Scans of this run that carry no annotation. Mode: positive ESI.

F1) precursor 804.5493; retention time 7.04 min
# large [33-100%]
689.467,297.218,477.307,373.215,228.158,690.470
# medium [8-33%]
486.295,158.964,212.125,563.373,449.317,226.944,325.213,326.217,343.252,182.116,487.287,123.108

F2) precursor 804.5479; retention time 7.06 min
# large [33-100%]
689.463,690.469,477.315
# medium [8-33%]
691.476,486.295,228.157,325.207,562.365,297.218,449.314,518.373,478.318,226.100,98.097,422.836,746.884,563.369,139.071

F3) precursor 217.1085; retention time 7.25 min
# large [33-100%]
217.105
# medium [8-33%]
215.103,215.130
# small [0-8%]
97.068,187.115,132.990,200.130

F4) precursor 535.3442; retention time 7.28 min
# large [33-100%]
313.130,242.931,221.120,135.007,407.266,253.152,246.071,263.180,433.236,175.955,176.097,260.922,179.152,449.232,515.290,517.329,265.974,279.203

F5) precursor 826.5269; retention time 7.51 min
# large [33-100%]
515.268,630.326,366.183,631.328,738.269,226.954,329.242,326.820,273.175
# medium [8-33%]
191.061,293.210,403.004,485.807,425.924,760.137,242.181,388.171,765.931

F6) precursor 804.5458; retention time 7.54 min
# large [33-100%]
439.352,366.183,281.131,493.283,243.169,156.101,367.188,477.314
# medium [8-33%]
689.468,213.159,440.353,128.107,312.253,449.322,494.282,182.118,282.136,478.318

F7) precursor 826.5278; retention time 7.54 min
# large [33-100%]
515.267,630.327,631.334,366.187
# medium [8-33%]
632.328,516.270,493.288,334.151,517.268,634.336,226.948,406.176,133.091,459.243,344.179,156.102,227.955,394.726

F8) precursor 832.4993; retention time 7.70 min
# large [33-100%]
452.223,226.952,452.265,470.216,709.375,830.478,411.861,689.749,158.966,474.933,265.964,271.152,166.121,641.911,821.137,565.239,830.527,246.124

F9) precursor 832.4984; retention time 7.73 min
# large [33-100%]
583.302,708.359,757.460,408.214,624.851,226.948,226.984,270.975,727.752,424.188,765.027,584.316,422.923,424.906,424.938,613.372,719.428,756.750

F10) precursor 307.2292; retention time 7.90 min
# large [33-100%]
307.225
# medium [8-33%]
305.162,305.266
# small [0-8%]
265.148,228.074,95.085,285.174,305.210,247.156,277.806,200.858,192.942,264.173,150.029

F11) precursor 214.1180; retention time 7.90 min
# large [33-100%]
214.115
# medium [8-33%]
139.125,164.061,180.092,152.049
# small [0-8%]
107.066,186.123

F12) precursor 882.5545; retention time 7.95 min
# large [33-100%]
444.193,439.353,243.171,571.289,359.142,214.159,116.070,128.107,445.192,236.129
# medium [8-33%]
226.950,555.318,331.146,394.340,556.319,622.373,156.101,312.254

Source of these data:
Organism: Cyanobacteria
MS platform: maXis
Preparation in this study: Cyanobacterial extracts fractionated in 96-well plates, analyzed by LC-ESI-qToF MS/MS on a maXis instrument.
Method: LC-ESI-qToF MS/MS, maXis
Data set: Cyanobacteria
